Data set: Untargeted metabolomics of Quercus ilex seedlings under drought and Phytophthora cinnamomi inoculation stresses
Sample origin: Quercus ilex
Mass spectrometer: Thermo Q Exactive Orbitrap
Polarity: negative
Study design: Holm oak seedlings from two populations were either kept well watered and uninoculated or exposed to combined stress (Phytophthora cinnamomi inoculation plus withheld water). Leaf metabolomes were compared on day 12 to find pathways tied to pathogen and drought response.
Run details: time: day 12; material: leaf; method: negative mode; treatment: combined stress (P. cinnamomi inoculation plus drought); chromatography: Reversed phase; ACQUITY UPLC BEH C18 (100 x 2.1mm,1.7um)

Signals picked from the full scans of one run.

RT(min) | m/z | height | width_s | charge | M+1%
12.45 | 616.845 | 9.3e5 | 104 | - | -
12.45 | 882.777 | 5.9e5 | 91 | - | -
12.46 | 112.982 | 2.4e6 | 34 | - | -
12.49 | 473.282 | 4.6e5 | 7 | 1 | 24
12.52 | 588.847 | 1.2e6 | 104 | - | -
12.52 | 684.832 | 7.7e5 | 111 | 1 | 16
12.56 | 112.982 | 2.8e6 | 15 | - | -
12.56 | 112.982 | 1.9e6 | 8 | - | -
12.60 | 115.921 | 3.1e6 | 6 | - | -
12.62 | 112.418 | 5.3e5 | 6 | - | -
12.64 | 610.827 | 8.5e5 | 85 | - | -
12.64 | 464.854 | 8.1e5 | 68 | - | -
12.69 | 526.876 | 2.2e6 | 113 | - | -
12.69 | 656.836 | 5.9e5 | 91 | - | -
12.69 | 510.860 | 5.0e5 | 50 | - | -
12.71 | 458.889 | 3.5e6 | 115 | 1 | 8
12.71 | 520.859 | 1.8e6 | 96 | - | -
12.72 | 115.921 | 3.2e6 | 9 | - | -
12.72 | 204.030 | 1.2e6 | 156 | 1 | 10
12.73 | 820.806 | 4.6e5 | 90 | - | -
12.75 | 668.817 | 5.7e5 | 63 | - | -
12.76 | 99.006 | 1.1e6 | 146 | - | -
12.76 | 752.820 | 5.7e5 | 99 | - | -
12.76 | 300.919 | 4.5e5 | 102 | - | -
12.77 | 442.873 | 9.3e5 | 65 | - | -
12.77 | 186.939 | 8.3e5 | 100 | - | -
12.77 | 144.999 | 7.8e5 | 86 | - | -
12.77 | 814.790 | 7.4e5 | 91 | 1 | 19
12.77 | 548.857 | 7.2e5 | 90 | - | -
12.77 | 232.932 | 5.1e5 | 90 | - | -
12.79 | 129.976 | 1.1e6 | 99 | - | -
12.81 | 678.815 | 9.5e5 | 103 | - | -
12.81 | 532.842 | 8.9e5 | 69 | - | -
12.84 | 226.966 | 3.8e6 | 122 | - | -
12.84 | 594.864 | 1.2e6 | 109 | - | -
12.84 | 321.210 | 9.8e5 | 11 | 1 | 17
12.88 | 228.963 | 6.4e5 | 81 | - | -
12.88 | 613.837 | 4.5e5 | 6 | - | -
12.90 | 542.839 | 6.9e5 | 89 | - | -
12.90 | 113.557 | 5.1e5 | 20 | - | -
12.90 | 112.420 | 4.9e5 | 6 | - | -
12.91 | 112.981 | 2.7e6 | 21 | - | -
12.92 | 600.830 | 6.9e5 | 77 | - | -
12.92 | 227.966 | 5.2e5 | 48 | - | -
12.95 | 214.934 | 5.4e5 | 86 | - | -
12.96 | 300.932 | 2.4e6 | 107 | - | -
12.98 | 527.447 | 2.7e6 | 4 | 1 | 34
12.98 | 352.903 | 1.2e6 | 69 | - | -
12.98 | 374.885 | 1.1e6 | 63 | - | -
12.98 | 306.898 | 7.4e5 | 66 | - | -
12.98 | 86.986 | 5.6e5 | 87 | - | -
12.99 | 284.916 | 1.9e6 | 78 | - | -
13.00 | 594.813 | 5.7e5 | 69 | - | -
13.04 | 112.982 | 2.5e6 | 20 | - | -
13.04 | 526.825 | 7.4e5 | 67 | - | -
13.06 | 452.872 | 2.6e6 | 92 | 1 | 8
13.06 | 458.837 | 7.4e5 | 57 | - | -
13.06 | 740.786 | 4.8e5 | 50 | - | -
13.06 | 650.818 | 4.3e5 | 11 | - | -
13.07 | 712.838 | 8.2e5 | 107 | - | -
13.09 | 384.884 | 3.5e6 | 89 | 1 | 6
13.09 | 644.851 | 1.2e6 | 13 | - | -
13.09 | 332.174 | 4.6e5 | 15 | - | -
13.10 | 576.863 | 1.9e6 | 11 | 1 | 13
13.10 | 368.868 | 7.7e5 | 17 | - | -
13.10 | 672.799 | 6.1e5 | 17 | - | -
13.11 | 160.977 | 3.0e6 | 127 | - | -
13.11 | 508.876 | 2.5e6 | 10 | 1 | 13
13.11 | 446.855 | 1.5e6 | 14 | - | -
13.11 | 514.842 | 1.3e6 | 11 | - | -
13.11 | 260.916 | 1.2e6 | 86 | - | -
13.11 | 362.902 | 9.2e5 | 25 | - | -
13.11 | 582.830 | 7.6e5 | 14 | - | -
13.11 | 146.997 | 7.2e5 | 16 | - | -
13.11 | 146.923 | 7.1e5 | 98 | - | -
13.11 | 113.555 | 6.7e5 | 6 | - | -
13.11 | 520.808 | 4.7e5 | 13 | - | -
13.11 | 604.811 | 4.5e5 | 11 | - | -
13.13 | 440.889 | 3.3e6 | 11 | 1 | 11
13.13 | 372.901 | 3.3e6 | 12 | 1 | 8
13.13 | 178.949 | 1.0e6 | 17 | - | -
13.13 | 192.929 | 8.4e5 | 321 | - | -
13.13 | 394.891 | 8.3e5 | 12 | - | -
13.13 | 638.834 | 6.5e5 | 9 | - | -
13.13 | 288.936 | 6.0e5 | 12 | - | -
13.13 | 262.912 | 4.5e5 | 89 | - | -
13.13 | 576.813 | 4.4e5 | 12 | - | -
13.14 | 378.867 | 1.5e6 | 14 | - | -
13.14 | 132.868 | 9.2e5 | 12 | - | -
13.14 | 570.846 | 9.0e5 | 8 | - | -
13.14 | 502.860 | 6.3e5 | 11 | - | -
13.14 | 113.557 | 6.0e5 | 10 | - | -
13.14 | 112.418 | 5.8e5 | 16 | - | -
13.14 | 322.863 | 5.3e5 | 17 | - | -
13.14 | 434.872 | 5.0e5 | 11 | - | -
13.14 | 706.821 | 4.8e5 | 10 | - | -
13.14 | 462.880 | 4.8e5 | 14 | - | -
13.15 | 390.850 | 1.0e6 | 32 | - | -
13.15 | 176.960 | 6.6e5 | 16 | - | -
13.15 | 452.820 | 5.5e5 | 14 | - | -
13.15 | 112.972 | 4.4e5 | 10 | - | -
13.17 | 334.897 | 1.6e6 | 11 | - | -
13.17 | 404.882 | 1.2e6 | 11 | 1 | 18
13.17 | 326.904 | 6.7e5 | 13 | - | -
13.17 | 128.960 | 5.0e5 | 12 | - | -
13.18 | 402.885 | 2.0e6 | 14 | - | -
13.18 | 158.928 | 9.9e5 | 10 | - | -
13.18 | 134.865 | 6.1e5 | 11 | - | -
13.18 | 470.872 | 4.7e5 | 24 | - | -
13.18 | 400.859 | 4.6e5 | 13 | - | -
13.19 | 328.880 | 1.5e6 | 12 | - | -
13.19 | 188.894 | 1.3e6 | 11 | - | -
13.19 | 190.891 | 1.1e6 | 11 | - | -
13.19 | 173.926 | 9.6e5 | 12 | - | -
13.19 | 396.868 | 9.1e5 | 11 | - | -
13.19 | 336.895 | 7.8e5 | 11 | 1 | 22
13.19 | 330.878 | 7.2e5 | 10 | - | -
13.19 | 258.916 | 4.7e5 | 11 | - | -
13.19 | 470.821 | 4.5e5 | 9 | - | -
13.21 | 190.928 | 1.3e6 | 12 | - | -
13.21 | 179.014 | 1.1e6 | 8 | - | -
13.21 | 144.904 | 9.2e5 | 10 | - | -
13.21 | 256.881 | 5.9e5 | 10 | - | -
13.21 | 258.878 | 5.7e5 | 11 | - | -
13.22 | 198.923 | 3.5e6 | 10 | 1 | 4
13.22 | 154.933 | 2.7e6 | 11 | - | -
13.22 | 266.910 | 1.9e6 | 10 | - | -
13.22 | 202.918 | 1.5e6 | 10 | - | -
13.22 | 136.872 | 1.3e6 | 10 | - | -
13.22 | 268.907 | 1.2e6 | 10 | - | -
13.22 | 527.447 | 1.1e6 | 4 | 1 | 49
13.22 | 340.863 | 8.9e5 | 10 | - | -
13.22 | 146.901 | 8.5e5 | 11 | - | -
13.22 | 146.939 | 6.6e5 | 11 | - | -
13.22 | 129.936 | 6.0e5 | 13 | - | -
13.22 | 270.971 | 5.0e5 | 5 | - | -
13.22 | 138.869 | 4.8e5 | 9 | - | -
13.22 | 114.939 | 4.6e5 | 10 | - | -
13.23 | 156.930 | 1.6e6 | 10 | - | -
13.23 | 134.875 | 1.2e6 | 10 | - | -
13.23 | 110.943 | 1.1e6 | 11 | - | -
13.23 | 180.862 | 9.9e5 | 10 | - | -
13.23 | 272.876 | 8.9e5 | 10 | - | -
13.23 | 178.865 | 8.0e5 | 10 | - | -
13.23 | 270.906 | 7.0e5 | 11 | - | -
13.23 | 402.834 | 5.9e5 | 10 | - | -
13.23 | 164.998 | 4.5e5 | 10 | - | -
13.23 | 260.981 | 4.5e5 | 8 | - | -
13.25 | 250.894 | 1.1e6 | 9 | - | -
13.25 | 264.934 | 1.0e6 | 12 | - | -
13.25 | 274.873 | 5.0e5 | 10 | - | -
13.25 | 113.555 | 4.8e5 | 6 | - | -
13.26 | 204.888 | 1.9e6 | 8 | - | -
13.26 | 240.943 | 1.3e6 | 13 | - | -
13.26 | 300.881 | 1.1e6 | 15 | - | -
13.26 | 206.885 | 9.7e5 | 9 | - | -
13.26 | 115.996 | 8.5e5 | 6 | - | -
13.26 | 252.891 | 8.0e5 | 8 | - | -
13.26 | 302.865 | 7.5e5 | 18 | - | -
13.26 | 208.884 | 7.4e5 | 8 | - | -
13.26 | 241.914 | 5.4e5 | 6 | - | -
13.26 | 362.851 | 4.8e5 | 6 | - | -
13.27 | 166.994 | 4.1e6 | 9 | - | -
13.27 | 112.980 | 3.4e6 | 8 | - | -
13.27 | 278.899 | 3.1e6 | 6 | - | -
13.27 | 208.917 | 2.7e6 | 15 | - | -
13.27 | 294.915 | 2.6e6 | 19 | - | -
13.27 | 154.974 | 2.5e6 | 7 | - | -
13.27 | 310.880 | 1.6e6 | 14 | - | -
13.27 | 346.886 | 1.5e6 | 13 | - | -
13.27 | 266.919 | 1.4e6 | 5 | - | -
13.27 | 311.168 | 1.3e6 | 6 | 1 | 23
13.27 | 326.187 | 9.3e5 | 6 | - | -
13.27 | 260.888 | 8.7e5 | 6 | - | -
13.27 | 180.922 | 8.6e5 | 17 | - | -
13.27 | 318.881 | 8.0e5 | 9 | - | -
13.27 | 297.153 | 8.0e5 | 5 | - | -
13.27 | 160.899 | 6.5e5 | 8 | - | -
13.27 | 384.833 | 6.0e5 | 11 | - | -
13.27 | 254.890 | 5.9e5 | 8 | - | -
13.27 | 304.862 | 5.3e5 | 6 | - | -
13.27 | 398.857 | 5.1e5 | 4 | - | -
13.27 | 248.974 | 4.8e5 | 6 | - | -
13.27 | 318.852 | 4.6e5 | 6 | - | -
13.27 | 103.977 | 4.4e5 | 8 | - | -
13.29 | 240.933 | 1.2e6 | 5 | - | -
13.29 | 326.865 | 9.0e5 | 3 | - | -
13.29 | 324.868 | 7.9e5 | 3 | - | -
13.29 | 194.860 | 6.6e5 | 8 | - | -
13.29 | 328.863 | 5.5e5 | 3 | - | -
13.29 | 168.989 | 5.3e5 | 6 | - | -
13.29 | 241.072 | 5.2e5 | 4 | - | -
13.29 | 249.078 | 4.8e5 | 3 | - | -
13.30 | 246.852 | 3.9e6 | 3 | - | -
13.30 | 164.927 | 3.7e6 | 6 | - | -
13.30 | 250.847 | 2.0e6 | 3 | - | -
13.30 | 146.966 | 1.6e6 | 7 | - | -
13.30 | 112.947 | 1.6e6 | 6 | - | -
13.30 | 113.559 | 1.4e6 | 6 | - | -
13.30 | 191.946 | 1.3e6 | 5 | - | -
